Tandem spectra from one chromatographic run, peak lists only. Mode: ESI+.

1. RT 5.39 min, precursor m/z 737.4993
strong (>50%): m/z 737.508
medium (15-50%): m/z 184.075
weak (<15%): m/z 446.231, 125.008, 645.880, 232.127, 663.173, 133.016, 716.507, 448.740, 643.514, 671.399, 532.521, 406.014, 735.580, 365.419, 188.083, 183.114, 350.164, 460.393, 498.126, 513.033, 249.221, 109.104, 461.102, 604.517, 735.043, 186.058

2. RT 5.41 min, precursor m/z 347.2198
strong (>50%): m/z 347.220
weak (<15%): m/z 345.196, 308.975, 184.055, 303.138, 245.065, 99.994, 266.130, 263.018, 209.035, 232.219, 325.199, 329.291, 123.118, 259.162, 242.910, 140.074, 322.950, 270.917, 337.665

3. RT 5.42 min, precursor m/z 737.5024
strong (>50%): m/z 737.502
weak (<15%): m/z 184.077, 734.581, 689.928, 408.674, 563.844, 143.015, 657.975, 734.709, 339.281, 186.078, 497.942, 516.192, 521.790, 654.259, 676.304, 242.121, 362.407, 631.361, 263.153, 305.197, 370.675, 451.202, 459.191, 700.764, 154.938, 303.104, 468.007

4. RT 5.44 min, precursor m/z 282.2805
strong (>50%): m/z 282.282
weak (<15%): m/z 95.090, 154.947, 83.091, 109.091, 137.136, 252.275, 119.089, 127.040, 155.127, 248.107, 85.108, 161.137, 215.021, 94.069, 253.279, 133.107, 141.119, 147.119, 87.048, 140.897, 264.266, 168.848, 226.028, 238.059, 81.077, 263.246, 88.044

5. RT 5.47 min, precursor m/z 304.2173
strong (>50%): m/z 304.217
medium (15-50%): m/z 214.125, 171.108, 180.109
weak (<15%): m/z 120.030, 124.033, 98.979, 111.026, 192.111, 99.025, 265.149, 133.036, 116.990, 98.019, 135.002, 295.214, 143.008, 189.114, 81.076, 205.124, 295.714, 162.101, 247.145, 102.017, 284.296, 83.090, 161.013, 283.160

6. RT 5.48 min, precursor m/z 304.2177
strong (>50%): m/z 304.217
medium (15-50%): m/z 214.125, 120.030, 171.107
weak (<15%): m/z 265.152, 180.113, 124.033, 135.002, 192.113, 295.217, 98.018, 99.025, 111.025, 183.115, 189.120, 116.990, 205.121, 223.129, 235.142, 162.103, 247.134, 98.980, 109.107, 132.938, 249.209, 102.019, 133.038, 143.001

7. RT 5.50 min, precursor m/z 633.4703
strong (>50%): m/z 349.235, 307.225
medium (15-50%): m/z 350.239
weak (<15%): m/z 308.230, 488.340, 325.223, 467.343, 488.835

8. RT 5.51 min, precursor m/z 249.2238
strong (>50%): m/z 249.224
weak (<15%): m/z 81.075, 121.102, 95.093, 135.120, 123.120, 105.073, 79.059, 163.146, 107.089, 149.134, 231.228, 123.083, 133.109, 81.062, 147.120, 97.111, 137.139, 182.827, 173.082, 105.050, 120.096, 137.083, 153.010, 156.151, 95.056, 151.151, 177.019

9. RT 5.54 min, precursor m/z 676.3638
strong (>50%): m/z 349.233
medium (15-50%): m/z 350.239
weak (<15%): m/z 599.907, 222.126, 313.270, 349.172, 515.331, 674.324, 605.318, 350.169, 531.847, 568.618, 207.045, 355.280, 510.229, 256.077, 659.364, 577.458, 633.040, 676.363, 648.730, 160.098, 195.043, 399.294, 414.965, 473.760, 140.067, 300.318

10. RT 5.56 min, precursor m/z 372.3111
strong (>50%): m/z 372.315
weak (<15%): m/z 327.978, 370.316, 85.033, 247.935, 233.102, 214.243, 271.936, 313.233, 109.032, 303.145, 308.972, 323.164, 349.024, 360.009, 254.931, 151.098, 252.186, 270.978, 345.052, 76.913, 339.005, 182.114, 192.007, 204.961, 243.160, 331.988, 355.292

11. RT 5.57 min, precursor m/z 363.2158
strong (>50%): m/z 363.217
weak (<15%): m/z 361.235, 122.040, 133.046, 120.070, 325.148, 328.193, 355.000, 189.131, 234.935, 163.039, 342.106, 284.078, 343.244, 95.067, 317.184, 323.092, 316.290, 193.927, 335.200, 168.101, 214.961, 207.176

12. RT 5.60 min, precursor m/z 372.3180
strong (>50%): m/z 372.313
medium (15-50%): m/z 85.034
weak (<15%): m/z 354.062, 262.187, 229.214, 211.211, 149.068, 329.985, 356.251, 336.297, 370.293, 83.056, 167.941, 173.140, 258.918, 329.203, 297.225, 339.801, 349.933, 271.699, 299.150, 320.008, 263.231, 322.373, 354.200, 136.931, 165.169, 209.906

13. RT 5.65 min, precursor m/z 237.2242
strong (>50%): m/z 219.212, 83.090, 231.087
medium (15-50%): m/z 135.121, 137.137, 95.088, 220.218, 109.103, 128.119, 141.132, 123.120, 149.138, 107.087, 153.164, 79.060, 81.073, 155.149, 99.086, 219.171, 195.072, 97.109, 125.104, 105.062
weak (<15%): m/z 121.105, 150.038, 150.093, 163.145, 169.936

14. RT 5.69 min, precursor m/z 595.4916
strong (>50%): m/z 309.242
medium (15-50%): m/z 306.234, 310.245, 449.359
weak (<15%): m/z 449.861, 306.735, 450.362

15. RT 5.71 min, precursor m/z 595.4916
strong (>50%): m/z 309.242
medium (15-50%): m/z 306.234, 310.245, 449.358
weak (<15%): m/z 449.860, 306.735, 450.361, 181.120, 172.115

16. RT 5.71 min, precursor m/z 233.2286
strong (>50%): m/z 233.229
medium (15-50%): m/z 121.105, 135.121, 95.090, 81.075
weak (<15%): m/z 149.136, 109.106, 151.150, 107.090, 93.074, 137.134, 97.106, 163.151, 122.108, 123.121, 79.060, 177.163, 150.137, 136.124, 83.090, 91.060, 111.122, 96.093, 108.094

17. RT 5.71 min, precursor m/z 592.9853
strong (>50%): m/z 309.241
medium (15-50%): m/z 449.358, 306.234, 449.861
weak (<15%): m/z 310.245, 306.735, 181.120, 450.363, 172.114

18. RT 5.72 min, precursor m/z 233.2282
strong (>50%): m/z 233.229
medium (15-50%): m/z 121.105, 81.075, 135.121, 95.090
weak (<15%): m/z 149.136, 137.136, 93.074, 123.119, 79.061, 109.107, 107.087, 97.107, 151.152, 163.152, 110.108, 111.125, 136.123, 193.121, 83.092, 96.097, 177.163, 122.106, 163.110, 138.140, 94.064, 177.144, 149.099

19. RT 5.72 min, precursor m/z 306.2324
strong (>50%): m/z 306.234
medium (15-50%): m/z 181.120
weak (<15%): m/z 172.114, 267.165, 297.227, 190.126, 193.120, 83.090, 285.175, 163.108, 304.300, 98.981, 160.099, 154.103, 243.129, 249.158, 111.125, 81.075, 233.107, 182.124, 91.060, 299.730, 229.117, 95.088, 169.815, 212.235, 109.103, 157.117

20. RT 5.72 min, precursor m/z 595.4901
strong (>50%): m/z 309.241
medium (15-50%): m/z 310.245, 449.358, 306.233
weak (<15%): m/z 449.862, 306.735, 450.360

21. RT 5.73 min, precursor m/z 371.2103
strong (>50%): m/z 371.212
medium (15-50%): m/z 285.175, 267.166
weak (<15%): m/z 343.214, 309.241, 85.035, 268.169, 269.173, 287.193, 325.211, 307.185, 339.003, 324.296, 242.111, 289.189, 334.209, 338.376, 98.981, 192.193, 313.238, 223.035, 283.050, 352.321, 349.215, 363.821, 306.246, 344.210, 84.964

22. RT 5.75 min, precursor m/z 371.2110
strong (>50%): m/z 371.212
medium (15-50%): m/z 285.176, 267.160, 343.210
weak (<15%): m/z 286.177, 354.307, 134.007, 325.189, 212.916, 99.038, 345.017, 98.978, 147.112, 336.288, 355.289, 308.228, 116.997, 309.251, 337.998, 348.995, 353.285, 136.010, 181.017, 327.956, 360.295, 161.053, 196.094, 278.265

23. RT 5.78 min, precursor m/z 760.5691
strong (>50%): m/z 184.077
weak (<15%): m/z 185.073, 319.198, 147.000, 444.194, 504.201, 579.638, 710.006, 164.921, 326.222, 417.205, 653.781, 186.080, 717.574, 337.207, 504.348, 697.392, 739.708, 221.008, 359.876, 402.212, 581.828, 235.017, 286.837, 348.067, 612.204, 725.764, 201.158

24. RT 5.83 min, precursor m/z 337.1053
strong (>50%): m/z 337.105
weak (<15%): m/z 206.128, 165.099, 246.030, 244.151, 283.288, 335.201, 151.081, 298.106, 118.929, 157.088, 203.016, 289.218, 327.036, 98.984, 203.181, 134.066, 322.039, 206.095, 211.041, 294.284, 235.206, 294.058, 228.983, 296.977, 311.918, 313.045

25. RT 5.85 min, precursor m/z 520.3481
strong (>50%): m/z 520.341, 184.075
medium (15-50%): m/z 104.113
weak (<15%): m/z 125.005, 185.077, 502.321, 86.103, 258.104, 337.225, 438.937, 385.261, 262.123, 376.991

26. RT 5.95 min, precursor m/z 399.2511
strong (>50%): m/z 299.164, 199.077, 399.257
medium (15-50%): m/z 397.290, 355.213, 101.101, 85.033, 339.230
weak (<15%): m/z 337.197, 301.184, 111.122, 136.070, 288.951, 121.106, 217.079, 136.990, 155.975, 351.178, 143.017, 184.077, 257.174, 297.300, 305.183, 199.015, 246.996, 161.012, 356.219, 95.053

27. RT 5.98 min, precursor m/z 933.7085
strong (>50%): m/z 635.457, 355.217
medium (15-50%): m/z 337.206, 636.459
weak (<15%): m/z 356.220, 637.463, 373.228, 261.106, 338.210, 319.195, 243.092, 343.224

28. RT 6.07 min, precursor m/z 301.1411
strong (>50%): m/z 301.144
weak (<15%): m/z 124.092, 246.987, 282.276, 193.212, 299.197, 195.955, 126.142, 283.067, 283.147, 223.951, 190.876, 190.968, 267.236, 241.973, 274.969, 282.320, 136.938, 95.093, 111.120, 112.125, 151.115, 258.254, 130.896, 249.228

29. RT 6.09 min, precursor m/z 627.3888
strong (>50%): m/z 301.142, 625.265, 349.234
medium (15-50%): m/z 624.027
weak (<15%): m/z 350.245, 581.270, 479.199, 302.145, 625.175, 448.233, 579.254, 313.271, 232.925, 590.347, 435.222, 330.068, 538.861, 542.340, 276.856, 420.740, 290.939, 481.201, 625.028, 106.075, 204.004, 305.104, 413.714, 553.796

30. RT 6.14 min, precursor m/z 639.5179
strong (>50%): m/z 311.258, 351.249
medium (15-50%): m/z 352.256, 312.259
weak (<15%): m/z 472.384, 492.372, 493.381, 472.880, 109.109, 212.061, 348.754

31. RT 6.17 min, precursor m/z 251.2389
strong (>50%): m/z 251.241
medium (15-50%): m/z 81.075, 233.231, 121.104, 97.068
weak (<15%): m/z 95.090, 83.091, 137.136, 177.143, 149.135, 97.108, 130.992, 135.119, 111.115, 201.101, 209.028, 136.122, 97.087, 136.933, 138.093, 163.147, 98.982, 228.135, 151.152, 215.881, 232.128, 82.079, 128.989

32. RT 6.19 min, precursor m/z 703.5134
strong (>50%): m/z 184.075, 391.246
medium (15-50%): m/z 392.251, 335.259, 337.106, 336.259
weak (<15%): m/z 337.242, 566.571, 253.116, 185.081, 395.257, 194.106, 338.105, 393.262, 440.688, 272.982, 293.110, 375.060, 629.381, 580.003, 482.992, 533.136, 629.337, 331.254, 503.265, 269.857, 386.260, 210.029

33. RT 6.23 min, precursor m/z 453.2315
strong (>50%): m/z 313.275
medium (15-50%): m/z 365.201, 347.181, 407.209, 408.205, 314.275, 219.018
weak (<15%): m/z 313.237, 409.220, 175.146, 237.025, 282.285, 331.909, 393.251, 301.109, 433.514, 451.215, 405.058, 414.745, 450.363, 389.202, 395.167, 116.983, 450.297, 307.156, 308.090, 337.137, 407.165

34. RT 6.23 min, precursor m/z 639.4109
strong (>50%): m/z 639.409
weak (<15%): m/z 553.303, 229.124, 444.069, 484.340, 391.246, 621.413, 188.097, 391.190, 209.129, 556.360, 557.727, 152.072, 278.965, 101.078, 213.038, 270.253, 174.880, 435.736, 548.996, 238.019, 340.362, 611.269, 390.078, 450.102, 586.853, 183.101, 80.951

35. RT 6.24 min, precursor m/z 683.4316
strong (>50%): m/z 683.435
weak (<15%): m/z 315.177, 374.682, 468.210, 133.086, 606.821, 603.399, 587.050, 104.115, 535.361, 331.215, 265.131, 634.278, 407.306, 662.140, 452.378, 487.703, 680.381, 243.099, 296.104, 352.258, 461.211, 291.235, 368.199, 522.857, 568.167, 631.040, 657.168

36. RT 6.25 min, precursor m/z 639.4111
strong (>50%): m/z 639.409
weak (<15%): m/z 188.100, 542.322, 306.770, 173.104, 203.023, 369.026, 556.342, 296.053, 80.957, 312.266, 465.777, 439.418, 525.137, 573.251, 139.077, 285.055, 336.178, 396.094, 401.973, 583.516, 624.063, 451.381, 528.017, 553.300, 596.863, 597.445, 636.993

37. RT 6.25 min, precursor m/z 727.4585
strong (>50%): m/z 184.075, 727.457
medium (15-50%): m/z 391.249, 125.002
weak (<15%): m/z 392.254, 473.803, 641.368, 667.084, 284.853, 609.579, 264.265, 290.103, 365.201, 502.275, 188.146, 173.096, 654.802, 545.126, 230.867, 312.308, 505.720, 510.805, 545.659, 725.447, 120.971, 300.989, 354.943, 428.995

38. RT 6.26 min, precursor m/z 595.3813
strong (>50%): m/z 595.383
weak (<15%): m/z 509.255, 488.278, 334.867, 351.248, 212.992, 242.295, 277.157, 592.378, 127.052, 326.224, 533.900, 186.083, 265.001, 407.496, 220.178, 381.061, 412.326, 450.752, 81.075, 200.104, 498.314, 200.991, 338.281, 479.236, 514.030, 136.938, 155.069

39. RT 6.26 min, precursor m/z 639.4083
strong (>50%): m/z 639.409
weak (<15%): m/z 351.258, 309.244, 326.132, 566.432, 163.045, 419.146, 174.028, 487.342, 557.339, 512.338, 555.309, 622.609, 577.026, 122.066, 192.964, 239.169, 271.115, 367.211, 472.301, 570.696, 637.340, 220.037, 550.912, 294.019, 477.255, 539.773, 542.662

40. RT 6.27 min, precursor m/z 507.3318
strong (>50%): m/z 507.331
weak (<15%): m/z 367.223, 381.191, 184.073, 196.110, 238.052, 171.000, 208.064, 294.096, 249.218, 343.143, 280.083, 481.284, 112.996, 231.146, 316.700, 476.569, 375.153, 425.215, 243.120, 245.072, 308.984, 158.994, 181.085, 257.150, 369.334, 95.088, 459.209

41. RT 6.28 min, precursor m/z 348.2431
strong (>50%): m/z 288.219, 95.090
medium (15-50%): m/z 318.235, 348.241, 81.074, 123.120, 172.114, 98.980, 288.729, 109.105, 307.196, 318.737, 308.739, 116.989, 135.121, 202.131, 177.009, 181.121, 195.020, 97.103, 326.215, 233.230, 214.126, 343.215, 111.125, 194.123, 325.202
weak (<15%): m/z 150.140

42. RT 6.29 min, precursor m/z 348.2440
strong (>50%): m/z 288.228, 318.231, 81.076, 109.108, 325.211
medium (15-50%): m/z 95.090, 348.246, 98.981, 318.739, 172.121, 177.011, 97.107, 184.120, 134.999, 214.123, 291.228, 152.156, 196.112, 251.246, 309.180, 255.129, 260.073, 93.073, 123.062, 224.140, 279.725, 288.201
weak (<15%): m/z 327.116

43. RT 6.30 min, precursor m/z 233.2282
strong (>50%): m/z 233.229
medium (15-50%): m/z 81.075, 121.103, 95.090, 135.124
weak (<15%): m/z 197.137, 231.093, 123.121, 209.096, 221.084, 189.114, 226.070, 203.071, 86.108, 79.059, 137.140, 132.961, 136.127, 200.133, 148.997, 217.161, 93.074, 83.092, 111.114, 192.081, 193.040, 188.118, 149.135

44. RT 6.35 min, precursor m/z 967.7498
strong (>50%): m/z 667.484
medium (15-50%): m/z 339.221, 639.488, 357.230, 668.488, 640.490, 375.241
weak (<15%): m/z 669.486, 321.210, 340.229, 358.236, 641.494, 345.243, 376.246, 670.497, 322.216

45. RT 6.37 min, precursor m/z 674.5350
strong (>50%): m/z 351.252, 346.272
medium (15-50%): m/z 347.279
weak (<15%): m/z 360.232, 209.020, 537.492, 317.090, 321.208, 345.242, 357.233, 511.403, 344.315, 352.256

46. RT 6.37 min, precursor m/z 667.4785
strong (>50%): m/z 351.251, 339.221
medium (15-50%): m/z 337.276, 667.470, 352.263, 337.106, 357.235
weak (<15%): m/z 338.275, 353.246, 340.233, 321.209, 602.046, 260.328, 346.283, 626.606, 241.157, 514.871, 375.234, 337.190, 330.168, 341.301, 339.162, 351.198, 515.868, 351.970, 560.604, 339.122, 358.744

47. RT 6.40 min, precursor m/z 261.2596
strong (>50%): m/z 261.261
medium (15-50%): m/z 81.076, 95.090, 121.107
weak (<15%): m/z 109.106, 95.054, 149.135, 93.076, 150.139, 107.089, 79.058, 83.093, 243.155, 135.123, 137.138, 94.077, 191.190, 205.196, 98.108, 163.151, 136.125, 164.160, 150.974, 123.124, 151.150, 122.106, 206.136, 132.990

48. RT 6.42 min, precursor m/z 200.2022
strong (>50%): m/z 200.203
weak (<15%): m/z 158.969, 145.951, 97.107, 128.006, 155.979, 157.118, 140.963, 177.955, 186.129, 84.083, 148.030, 176.961

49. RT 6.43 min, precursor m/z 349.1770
strong (>50%): m/z 349.180
weak (<15%): m/z 308.978, 347.198, 221.156, 305.296, 158.081, 311.278, 333.264, 327.223, 347.257, 332.226, 147.045, 283.163, 269.161, 291.225, 115.035, 135.079, 184.074, 193.074, 149.136, 247.933, 273.133, 132.956, 305.220

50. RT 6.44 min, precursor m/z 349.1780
strong (>50%): m/z 349.178
weak (<15%): m/z 204.054, 307.085, 133.055, 184.084, 220.939, 206.931, 95.020, 147.111, 185.157, 210.914, 227.184, 113.092, 277.157, 329.293, 347.202, 215.099, 283.132, 307.002, 315.189, 325.208

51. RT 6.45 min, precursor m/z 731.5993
strong (>50%): m/z 184.075
medium (15-50%): m/z 731.602
weak (<15%): m/z 185.078

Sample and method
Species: Homo sapiens
Instrument: impact
Study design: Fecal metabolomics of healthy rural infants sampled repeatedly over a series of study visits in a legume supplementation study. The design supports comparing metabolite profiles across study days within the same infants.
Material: feces
Method: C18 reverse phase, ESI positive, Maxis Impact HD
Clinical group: healthy
Time: day 0
Extract: ethanol-water (9:1)
Dataset: Malawi Legume Study
Tags: Stool, metabolomics
